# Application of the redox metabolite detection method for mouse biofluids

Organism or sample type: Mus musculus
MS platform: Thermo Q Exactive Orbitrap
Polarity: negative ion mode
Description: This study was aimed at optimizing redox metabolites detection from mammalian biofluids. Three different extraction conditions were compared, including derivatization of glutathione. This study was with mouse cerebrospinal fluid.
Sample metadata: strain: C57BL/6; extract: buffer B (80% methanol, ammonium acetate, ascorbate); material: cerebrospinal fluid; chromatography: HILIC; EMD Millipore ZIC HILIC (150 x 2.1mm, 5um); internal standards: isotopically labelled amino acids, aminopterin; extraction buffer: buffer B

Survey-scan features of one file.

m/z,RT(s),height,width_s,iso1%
181.959,892,1.9e4,9,-
207.139,893,2.1e4,63,-
123.009,893,2.0e4,33,-
126.020,893,2.0e4,17,-
93.019,895,2.9e4,23,-
434.843,895,2.9e4,5,-
152.989,895,2.6e4,45,-
135.945,895,2.2e4,12,-
96.960,895,2.0e4,14,-
275.013,896,3.4e4,5,-
224.083,896,2.7e4,8,-
124.988,896,2.4e4,23,-
299.044,896,2.2e4,7,-
397.965,896,2.0e4,3,-
170.997,896,2.0e4,9,-
169.098,896,1.9e4,17,-
142.981,898,2.0e4,8,-
212.003,899,3.2e4,104,-
213.143,899,2.2e4,14,-
196.936,899,2.1e4,15,-
134.047,901,2.8e4,9,-
155.071,901,2.5e4,42,-
163.113,901,2.0e4,9,-
182.956,901,1.9e4,30,-
416.947,902,3.3e4,6,-
105.936,902,2.8e4,88,-
239.020,902,2.0e4,8,-
234.158,904,2.3e4,3,-
127.040,904,2.2e4,35,-
155.947,904,2.2e4,24,-
111.045,904,2.0e4,33,-
306.897,907,2.7e4,3,-
221.182,907,2.3e4,6,-
223.134,907,2.1e4,6,-
162.960,908,1.3e5,188,-
165.997,908,2.0e4,35,-
248.927,908,1.9e4,5,-
96.960,908,1.9e4,8,-
197.958,910,2.3e4,15,-
362.855,910,2.2e4,8,-
